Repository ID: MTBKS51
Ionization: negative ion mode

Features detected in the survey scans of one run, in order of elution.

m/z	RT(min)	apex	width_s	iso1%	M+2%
406.268	15.21	2.1e1	7	-	-
284.788	15.22	1.5e1	6	-	-
599.405	15.22	8.3e0	5	-	-
162.840	15.22	8.1e0	4	-	-
118.930	15.23	2.3e1	6	-	-
815.487	15.23	1.4e1	4	-	-
183.856	15.23	1.4e1	4	-	-
102.937	15.24	2.1e1	7	-	-
197.858	15.24	1.5e1	3	-	-
400.698	15.24	9.0e0	5	-	-
192.931	15.24	6.1e0	5	-	-
174.865	15.25	3.3e1	26	-	-
217.854	15.26	1.9e1	5	-	-
263.162	15.26	1.5e1	5	-	-
172.869	15.26	1.5e1	7	-	-
742.486	15.26	1.4e1	6	-	-
283.783	15.26	1.3e1	3	-	-
118.904	15.26	1.2e1	6	-	-
125.901	15.29	1.2e1	4	-	-
145.930	15.30	1.3e1	6	-	-
339.204	15.30	1.1e1	5	-	-
272.787	15.32	2.3e1	5	-	-
290.787	15.32	2.1e1	3	-	-
135.899	15.32	1.9e1	11	-	-
672.028	15.32	9.1e0	3	-	-
485.288	15.34	2.6e1	4	-	-
263.167	15.34	2.1e1	9	-	-
217.860	15.34	1.4e1	6	-	-
708.458	15.34	1.1e1	5	-	-
592.257	15.35	2.1e1	3	-	-
734.975	15.35	1.5e1	4	-	-
118.924	15.37	2.7e1	4	-	-
113.927	15.37	3.8e1	35	-	-
325.180	15.38	3.5e1	5	-	-
479.370	15.38	1.7e1	4	-	-
306.760	15.38	1.1e1	4	-	-
190.855	15.38	1.0e1	6	-	-
197.857	15.39	2.4e1	6	-	-
208.825	15.39	1.8e1	3	-	-
299.778	15.40	1.9e1	7	-	-
485.280	15.41	2.8e1	10	-	-
376.716	15.41	1.8e1	5	-	-
486.300	15.41	1.3e1	4	-	-
761.478	15.41	1.1e1	4	-	-
421.231	15.42	1.7e1	4	-	-
406.270	15.43	3.6e1	5	-	-
283.785	15.43	2.4e1	9	-	-
341.720	15.43	1.7e1	6	-	-
737.467	15.43	6.1e0	3	-	-
136.892	15.44	3.4e1	13	-	-
374.712	15.44	1.7e1	4	-	-
183.855	15.44	1.4e1	6	-	-
395.264	15.45	1.7e1	2	-	-
691.524	15.45	1.2e1	4	-	-
174.866	15.48	2.7e1	9	-	-
310.754	15.48	2.1e1	7	-	-
628.449	15.48	1.8e1	6	-	-
465.338	15.48	1.3e1	5	-	-
112.985	15.49	3.7e1	22	-	-
272.795	15.49	2.0e1	5	-	-
114.935	15.50	3.4e1	12	-	-
112.988	15.50	3.3e1	6	-	-
465.346	15.50	1.8e1	4	-	-
214.866	15.50	1.5e1	4	-	-
916.484	15.50	6.1e0	6	-	-
184.864	15.51	2.2e1	8	-	-
197.860	15.51	1.7e1	4	-	-
119.914	15.51	1.0e1	6	-	-
714.184	15.51	9.1e0	5	-	-
805.624	15.52	2.0e1	8	-	-
461.114	15.52	1.4e1	4	-	-
306.753	15.52	1.1e1	3	-	-
294.183	15.53	1.0e1	3	-	-
169.879	15.53	1.1e1	5	-	-
710.474	15.54	8.1e0	5	-	-
485.288	15.55	2.7e1	5	-	-
202.861	15.55	1.4e1	5	-	-
126.931	15.56	1.1e1	10	-	-
275.790	15.57	1.6e1	3	-	-
114.935	15.58	3.6e1	27	-	-
713.181	15.58	2.5e1	17	-	-
858.410	15.58	7.1e0	4	-	-
208.831	15.59	2.6e1	13	-	-
713.194	15.59	2.4e1	6	-	-
218.830	15.59	1.8e1	3	-	-
494.106	15.59	9.2e0	11	-	-
300.779	15.59	9.1e0	6	-	-
627.445	15.59	3.2e1	5	-	-
135.895	15.59	1.2e1	5	-	-
473.280	15.60	8.1e0	3	-	-
118.901	15.61	1.4e1	5	-	-
341.716	15.61	1.1e1	3	-	-
408.673	15.61	8.1e0	6	-	-
234.823	15.62	2.8e1	4	-	-
141.925	15.62	9.2e0	4	-	-
406.277	15.63	3.6e1	8	-	-
381.282	15.63	3.4e1	6	-	-
174.863	15.63	2.7e1	3	-	-
421.226	15.63	1.5e1	6	-	-
274.792	15.64	3.2e1	19	-	-
